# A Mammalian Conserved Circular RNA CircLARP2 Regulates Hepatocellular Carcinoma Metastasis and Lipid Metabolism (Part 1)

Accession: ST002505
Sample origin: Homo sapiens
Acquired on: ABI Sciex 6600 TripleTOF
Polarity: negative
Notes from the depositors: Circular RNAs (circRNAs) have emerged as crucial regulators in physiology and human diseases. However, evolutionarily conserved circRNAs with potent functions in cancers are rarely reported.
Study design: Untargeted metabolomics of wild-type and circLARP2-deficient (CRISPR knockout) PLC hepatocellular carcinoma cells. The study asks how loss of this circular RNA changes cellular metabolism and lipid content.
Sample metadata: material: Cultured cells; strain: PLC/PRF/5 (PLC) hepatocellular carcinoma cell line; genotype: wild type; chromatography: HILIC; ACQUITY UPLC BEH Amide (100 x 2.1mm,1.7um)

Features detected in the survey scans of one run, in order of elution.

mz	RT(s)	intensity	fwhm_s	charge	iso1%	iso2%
822.758	999	1.7e5	7	1	50	-
1487.999	999	1.3e5	4	1	88	-
225.898	999	1.2e5	16	-	-	-
848.774	1000	3.2e5	6	1	68	18
1466.023	1001	5.4e5	7	1	96	45
1397.952	1002	9.0e5	11	1	71	-
1491.953	1002	4.7e5	14	1	87	41
1485.939	1002	2.2e5	10	1	96	-
1507.940	1002	1.4e5	13	1	120	-
1067.877	1003	6.3e5	9	1	72	24
1349.953	1003	5.1e5	8	1	70	27
1093.893	1003	4.0e5	11	1	66	-
1041.862	1003	2.8e5	9	1	58	28
1585.958	1003	1.9e5	16	-	-	-
1119.909	1003	1.6e5	12	1	72	36
1518.973	1004	5.6e5	15	-	-	-
1511.952	1004	2.8e5	13	1	91	62
1579.940	1004	1.1e5	16	-	-	-
1497.972	1004	9.6e4	7	-	-	-
1466.945	1005	1.5e5	10	-	-	-
233.155	1005	1.4e5	146	-	-	-
1526.918	1005	1.1e5	10	1	113	71
713.999	1005	1.0e5	11	-	-	-
248.974	1006	1.0e6	228	-	-	-
1534.955	1007	1.4e5	15	-	-	-
1559.946	1007	1.4e5	16	-	-	-
1580.942	1007	1.2e5	15	1	54	-
1517.969	1009	6.2e5	15	-	-	-
1465.941	1009	1.6e5	7	-	-	-
1553.932	1009	9.7e4	14	1	82	-
1543.986	1010	4.7e5	9	1	87	-
1533.945	1011	1.7e5	16	-	-	-
1537.966	1011	1.6e5	11	1	105	73
1586.960	1011	1.5e5	16	-	-	-
390.871	1011	1.4e5	76	-	-	-
1611.973	1011	1.3e5	11	1	89	-
1411.967	1012	2.9e5	10	1	94	-
1502.015	1012	2.1e5	11	1	111	-
848.774	1012	1.8e5	5	1	68	-
236.106	1012	1.7e5	69	-	-	-
822.759	1012	1.4e5	6	1	54	-
1363.968	1012	1.2e5	12	1	68	32
1560.952	1012	1.1e5	20	-	-	-
1437.982	1013	7.9e5	9	1	83	-
1463.998	1014	9.8e5	9	1	86	52
1107.909	1014	2.2e5	9	1	76	-
1505.962	1014	1.3e5	10	1	111	-
1081.893	1015	3.4e5	9	1	62	24
1531.984	1015	2.3e5	9	1	90	46
1055.878	1015	1.5e5	7	1	59	25
1468.033	1017	8.1e5	7	1	81	47
384.937	1017	2.8e5	10	-	-	-
306.920	1017	1.7e5	10	-	-	-
238.932	1017	1.7e5	10	-	-	-
1490.021	1017	1.5e5	6	1	99	35
452.925	1017	1.3e5	7	-	-	-
257.820	1017	9.9e4	10	-	-	-
1587.972	1019	1.2e5	16	-	-	-
1387.998	1019	1.0e5	8	-	-	-
1487.954	1020	1.9e5	11	1	80	-
1510.956	1020	1.2e5	16	-	-	-
1493.969	1022	4.9e5	12	1	84	42
1519.985	1022	4.4e5	13	1	86	42
1561.961	1022	1.5e5	13	1	89	60
1555.945	1022	1.2e5	10	1	66	33
1377.984	1023	8.7e5	9	1	75	34
848.774	1023	3.2e5	6	1	62	28
1513.969	1023	1.8e5	10	1	96	60
714.505	1024	2.2e5	6	2	85	-
701.497	1024	1.9e5	7	2	78	-
727.514	1024	1.9e5	5	2	104	-
874.790	1024	1.5e5	7	1	65	-
1539.982	1024	1.2e5	11	1	87	66
949.753	1024	9.5e4	4	-	-	-
1121.925	1025	1.0e6	9	1	81	34
1482.044	1025	5.1e5	12	1	95	-
1546.003	1025	3.3e5	13	1	105	41
1189.912	1025	1.6e5	11	1	93	-
229.938	1025	1.3e5	77	-	-	-
1435.032	1025	1.2e5	10	-	-	-
1069.893	1026	9.5e5	7	1	64	31
1231.883	1026	1.1e5	9	1	111	39
1163.897	1027	3.8e5	9	1	76	32
1137.880	1027	1.9e5	9	1	73	26
1536.973	1027	1.2e5	16	-	-	-
1505.034	1027	1.2e5	10	-	-	-
1613.988	1027	1.1e5	16	1	74	-
257.820	1027	9.9e4	11	-	-	-
303.915	1028	1.1e5	42	-	-	-
299.920	1029	1.5e5	30	-	-	-
1445.036	1030	9.2e5	9	1	47	17
1470.049	1030	3.8e5	10	1	88	44
1439.999	1030	3.8e5	10	1	89	-
384.937	1031	3.9e5	10	1	8	-
1466.016	1031	2.9e5	9	1	88	-
306.920	1031	2.5e5	8	-	-	-
452.925	1031	2.0e5	8	-	-	-
446.908	1031	1.5e5	8	-	-	-
374.908	1031	1.3e5	6	-	-	-
332.923	1031	1.2e5	10	-	-	-
300.903	1031	1.2e5	9	-	-	-
1492.038	1031	9.3e4	8	1	82	-
310.932	1032	5.6e5	13	1	7	-
238.932	1032	2.2e5	10	-	-	-
304.915	1032	1.8e5	31	-	-	-
439.890	1032	1.1e5	10	1	41	-
232.915	1032	1.0e5	11	-	-	-
308.917	1032	9.7e4	8	-	-	-
1177.913	1033	1.2e5	6	1	72	-
1135.940	1033	1.0e5	9	1	95	-
1109.925	1034	5.4e5	8	1	72	27
1083.909	1034	3.2e5	6	1	70	24
875.738	1036	1.1e6	5	1	60	20
849.722	1036	2.5e5	6	1	61	20
865.709	1036	1.6e5	7	1	62	41
728.520	1036	1.0e5	5	2	87	-
714.506	1036	9.5e4	6	-	-	-
901.754	1038	1.0e6	6	1	58	22
256.956	1038	1.9e5	62	-	-	-
715.512	1038	1.5e5	5	2	67	-
230.956	1038	1.4e5	54	-	-	-
1433.035	1039	1.1e6	10	1	46	16
1459.051	1039	7.7e5	10	1	44	15
1484.063	1039	2.2e5	12	1	96	43
891.725	1039	1.5e5	10	1	76	58
927.770	1040	3.0e5	9	1	70	-
1149.957	1042	1.1e5	9	1	69	-
1191.929	1043	4.1e5	6	1	77	28
1165.913	1043	3.8e5	5	1	70	26
306.920	1043	2.1e5	13	-	-	-
238.932	1043	2.0e5	13	-	-	-
351.253	1043	1.3e5	15	-	-	-
1259.916	1043	1.3e5	5	1	72	-
1233.901	1043	1.3e5	5	1	70	-
1114.916	1043	1.2e5	6	1	81	31
1113.910	1043	1.0e5	6	-	-	-
446.907	1043	9.6e4	13	-	-	-
323.222	1044	1.5e5	15	1	22	-
1087.896	1044	1.0e5	6	1	72	56
889.754	1046	5.1e5	5	1	62	19
915.770	1046	3.6e5	6	1	72	18
933.759	1046	3.1e5	5	1	64	-
1132.872	1046	2.3e5	7	1	81	-
233.931	1046	1.6e5	283	-	-	-
863.738	1046	1.5e5	5	1	63	-
907.744	1046	1.3e5	5	1	52	-
959.774	1046	1.3e5	5	1	58	-
294.954	1047	1.2e5	84	-	-	-
452.925	1048	2.5e5	12	1	9	-
226.967	1048	2.0e5	54	1	13	16
979.801	1048	1.1e5	9	1	82	29
242.944	1049	1.1e6	88	-	-	-
384.937	1049	4.1e5	13	-	-	-
378.920	1049	4.0e5	15	-	-	-
255.234	1049	2.1e5	17	-	-	-
953.786	1049	1.0e5	11	-	-	-
930.853	1050	3.3e5	6	1	64	-
956.869	1050	2.7e5	5	1	59	-
904.837	1050	1.8e5	5	1	71	-
1137.957	1050	1.6e5	6	1	76	29
1134.884	1050	1.5e5	9	1	63	26
332.923	1050	1.2e5	13	-	-	-
1111.941	1052	3.3e5	7	1	80	29
935.774	1052	1.7e5	7	1	62	-
1108.872	1052	1.2e5	7	1	68	28
919.757	1053	1.4e5	10	1	92	73
209.927	1055	1.8e5	119	-	-	-
285.910	1055	1.2e5	62	-	-	-
249.979	1056	9.0e5	96	-	-	-
877.754	1056	6.2e5	6	1	62	22
893.740	1057	1.7e5	11	1	66	52
930.853	1059	2.7e5	7	1	60	-
955.801	1059	2.3e5	8	1	65	24
918.854	1059	1.4e5	8	1	85	-
336.943	1059	9.9e4	41	-	-	-
1125.956	1060	6.4e5	8	1	76	31
904.837	1060	1.1e5	4	-	-	-
981.817	1060	1.0e5	7	1	63	-
917.786	1062	3.0e5	8	1	64	18
943.801	1062	2.3e5	8	1	67	20
891.770	1062	1.0e5	10	1	66	13
299.920	1063	1.4e5	12	1	14	-
218.983	1063	1.1e5	140	-	-	-
961.791	1063	1.1e5	7	1	56	-
907.756	1063	9.4e4	7	1	74	-
323.222	1065	1.9e5	10	1	17	-
351.253	1065	1.4e5	10	1	20	-
303.915	1065	1.0e5	11	-	-	-
361.165	1065	9.5e4	11	1	20	-
1174.941	1066	1.1e5	8	1	82	28
932.869	1067	4.3e5	4	1	65	-
958.885	1067	3.8e5	5	1	63	-
1086.888	1068	1.6e5	8	1	74	33
957.817	1070	6.9e5	8	1	68	25
905.785	1072	6.2e5	7	1	62	21
983.833	1073	1.1e5	8	1	76	36
932.869	1074	2.7e5	5	1	64	-
921.772	1074	9.5e4	8	1	88	58
887.775	1075	1.9e5	5	1	61	-
861.759	1075	1.2e5	5	1	63	-
945.817	1078	1.7e5	7	1	69	23
971.833	1078	1.3e5	7	1	62	19
889.790	1079	5.1e5	7	1	54	18
879.762	1079	1.2e5	7	1	84	54
863.775	1080	4.4e5	5	1	62	20
853.746	1080	1.3e5	6	1	60	43
975.820	1084	1.2e5	7	-	-	-
976.823	1084	1.2e5	7	1	67	32
985.849	1085	3.1e5	8	1	67	24
949.804	1085	1.3e5	7	1	91	55
959.833	1086	4.4e5	6	1	71	26
933.817	1086	2.6e5	5	1	60	22
960.901	1087	2.6e5	5	1	66	-
283.265	1092	2.4e5	58	-	-	-
917.821	1092	1.4e5	5	1	56	-
891.806	1093	1.9e5	5	1	62	-
881.778	1093	9.9e4	5	1	67	52
1013.880	1096	2.6e5	6	1	67	28
987.864	1097	2.0e5	6	1	71	22
1003.851	1097	1.4e5	6	1	88	54
977.835	1097	1.1e5	6	1	65	55
1041.912	1108	1.5e5	6	1	81	29
1015.896	1109	1.7e5	7	1	68	25
1005.867	1110	1.1e5	6	1	87	74
333.940	1114	1.8e5	8	-	-	-
296.892	1114	1.7e5	7	-	-	-
446.908	1114	1.2e5	31	-	-	-
368.891	1114	1.1e5	10	-	-	-
510.884	1114	1.1e5	7	-	-	-
300.903	1114	1.1e5	9	-	-	-
298.889	1114	1.1e5	7	-	-	-
401.927	1114	1.0e5	7	-	-	-
232.915	1114	9.9e4	28	-	-	-
323.911	1114	9.7e4	7	-	-	-
265.952	1115	1.4e5	11	-	-	-
1262.016	1118	2.1e5	6	1	98	49
1043.927	1120	1.2e5	7	1	82	24
1017.911	1122	9.7e4	4	1	63	-
401.927	1128	1.2e5	9	-	-	-
323.911	1128	1.1e5	9	-	-	-
377.275	1131	2.2e5	160	1	23	-
351.253	1133	1.8e5	62	-	-	-
323.222	1136	2.0e5	62	1	21	-
379.270	1137	1.4e5	202	-	-	-
300.904	1141	1.2e5	58	-	-	-
226.963	1150	1.1e5	155	-	-	-
243.954	1157	1.1e5	133	-	-	-
311.170	1169	5.2e5	194	-	-	-
265.149	1174	2.5e5	198	-	-	-
379.158	1183	9.6e4	149	-	-	-
325.186	1184	5.3e5	194	-	-	-
312.173	1184	1.1e5	181	-	-	-
297.154	1185	1.8e5	179	-	-	-
361.165	1193	1.2e5	184	-	-	-
339.201	1198	3.6e5	194	-	-	-
326.189	1200	1.2e5	193	-	-	-
286.863	1211	1.1e5	121	-	-	-
228.903	1231	1.6e5	135	-	-	-
239.950	1232	1.5e5	240	-	-	-
393.174	1232	9.6e4	149	-	-	-
205.840	1242	2.3e5	138	-	-	-
313.882	1243	1.0e5	121	-	-	-
215.869	1244	2.5e5	183	-	-	-
419.322	1244	9.3e4	81	-	-	-
225.898	1249	3.7e5	252	-	-	-
227.895	1249	1.3e5	244	-	-	-
207.837	1254	2.4e5	129	-	-	-
217.866	1255	1.6e5	182	-	-	-
255.923	1255	1.1e5	133	-	-	-
288.860	1257	1.1e5	122	-	-	-
298.889	1263	2.2e5	136	-	-	-
230.901	1263	1.1e5	135	-	-	-
296.892	1265	3.5e5	135	-	-	-
357.879	1265	1.6e5	99	-	-	-
425.867	1265	1.1e5	70	-	-	-
299.920	1266	4.2e5	115	1	14	-
323.911	1266	2.2e5	124	-	-	-
432.867	1266	2.1e5	77	-	-	-
208.065	1266	1.0e5	139	-	-	-
240.930	1267	2.5e5	143	-	-	-
434.864	1267	1.4e5	63	-	-	-
364.879	1268	2.4e5	125	-	-	-
391.899	1268	1.8e5	95	-	-	-
366.876	1268	1.6e5	123	-	-	-
503.884	1268	1.5e5	14	-	-	-
502.852	1268	1.5e5	20	-	-	-
350.947	1268	9.5e4	80	-	-	-
412.854	1268	9.3e4	35	-	-	-
238.932	1270	7.6e5	141	-	-	-
367.908	1270	5.1e5	27	1	15	-
401.927	1270	3.8e5	21	-	-	-
333.940	1270	3.7e5	134	-	-	-
435.896	1270	3.3e5	15	-	-	-
568.843	1270	2.5e5	14	-	-	-
500.855	1270	2.2e5	16	-	-	-
265.952	1270	2.2e5	141	-	-	-
636.831	1270	2.1e5	23	-	-	-
595.863	1270	1.6e5	11	-	-	-
527.875	1270	1.5e5	13	-	-	-
303.915	1270	1.5e5	204	-	-	-
459.887	1270	1.4e5	51	-	-	-
429.862	1270	9.4e4	115	-	-	-
374.908	1271	1.1e6	19	-	-	-
510.884	1271	9.9e5	16	-	-	-
578.872	1271	9.7e5	17	1	10	27
442.896	1271	9.6e5	17	1	6	37
371.903	1271	3.7e5	46	-	-	-
376.905	1271	3.3e5	18	-	-	-
469.916	1271	3.1e5	18	-	-	-
512.880	1271	3.1e5	18	-	-	-
526.857	1271	2.8e5	14	-	-	-
428.963	1271	2.2e5	22	-	-	-
322.895	1271	1.9e5	92	-	-	-
704.819	1271	1.8e5	13	-	-	-
772.806	1271	1.6e5	15	-	-	-
570.840	1271	1.5e5	13	-	-	-
638.827	1271	1.4e5	9	-	-	-
596.843	1271	1.3e5	11	-	-	-
664.831	1271	1.3e5	15	-	-	-
553.877	1271	1.1e5	16	-	-	-
460.867	1271	1.0e5	23	-	-	-
731.837	1271	1.0e5	25	-	-	-
528.855	1271	1.0e5	22	-	-	-
706.816	1271	1.0e5	19	-	-	-
594.845	1272	3.1e5	17	-	-	-
605.892	1272	2.8e5	18	-	-	-
673.878	1272	2.6e5	15	-	-	-
458.870	1272	2.5e5	13	-	-	-
360.976	1272	2.4e5	26	-	-	-
390.884	1272	1.8e5	26	-	-	-
564.939	1272	1.7e5	16	-	-	-
292.988	1272	1.7e5	84	-	-	-
757.838	1272	1.3e5	18	-	-	-
700.915	1272	1.2e5	17	-	-	-
236.931	1272	1.1e5	259	-	-	-
714.848	1273	6.5e5	17	-	-	-
662.834	1273	3.6e5	18	-	-	-
537.904	1273	3.3e5	14	-	-	-
798.810	1273	3.2e5	15	-	-	-
730.821	1273	3.2e5	15	-	-	-
496.952	1273	1.8e5	19	-	-	-
578.955	1273	1.6e5	11	-	-	-
543.876	1273	1.5e5	18	-	-	-
522.917	1273	1.4e5	15	-	-	-
732.821	1273	1.4e5	10	-	-	-
398.989	1273	1.4e5	14	-	-	-
663.850	1273	1.3e5	11	-	-	-
689.851	1273	1.2e5	9	-	-	-
851.833	1273	9.5e4	12	-	-	-
468.899	1274	9.7e5	19	-	-	-
332.923	1274	7.8e5	20	-	-	-
646.860	1274	7.2e5	17	1	12	31
439.890	1274	4.9e5	23	-	-	-
264.936	1274	4.8e5	25	-	-	-
507.878	1274	4.0e5	19	-	-	-
492.918	1274	2.4e5	13	-	-	-
288.954	1274	2.3e5	24	-	-	-
986.799	1274	2.3e5	12	-	-	-
866.799	1274	2.2e5	17	1	41	44
741.864	1274	2.2e5	16	-	-	-
402.887	1274	2.0e5	9	-	-	-
782.917	1274	1.8e5	9	-	-	-
560.905	1274	1.7e5	14	-	-	-
646.942	1274	1.7e5	13	-	-	-
1002.775	1274	1.5e5	13	-	-	-
679.852	1274	1.4e5	18	1	46	-
628.893	1274	1.4e5	10	-	-	-
850.904	1274	1.4e5	7	-	-	-
1054.786	1274	1.2e5	15	-	-	-
334.899	1274	1.1e5	11	-	-	-
263.014	1274	1.1e5	21	-	-	-
893.815	1274	1.0e5	15	-	-	-
538.886	1274	9.9e4	17	-	-	-
406.882	1274	9.9e4	8	-	-	-
484.872	1274	9.5e4	14	-	-	-
792.864	1275	1.2e6	13	1	15	-
604.874	1275	9.4e5	17	-	-	-
672.862	1275	8.4e5	15	-	-	-
400.911	1275	7.6e5	21	1	8	-
808.838	1275	6.3e5	14	1	29	12
356.942	1275	2.6e5	18	-	-	-
711.841	1275	2.5e5	16	-	-	-
714.929	1275	1.8e5	11	-	-	-
475.889	1275	1.8e5	23	-	-	-
331.002	1275	1.5e5	21	-	-	-
404.884	1275	1.5e5	7	-	-	-
339.913	1275	1.3e5	32	-	-	-
1132.805	1275	1.3e5	10	-	-	-
426.925	1275	1.2e5	20	-	-	-
918.893	1275	1.2e5	9	-	-	-
986.881	1275	1.0e5	9	-	-	-
341.111	1275	1.0e5	18	-	-	-
842.792	1275	9.4e4	10	-	-	-
536.886	1276	9.9e5	19	-	-	-
860.852	1276	8.5e5	12	1	18	-
740.850	1276	7.4e5	14	-	-	-
928.840	1276	5.9e5	12	1	18	-
782.835	1276	5.8e5	15	1	14	28
876.826	1276	4.5e5	14	1	34	18
944.814	1276	4.3e5	12	1	29	-
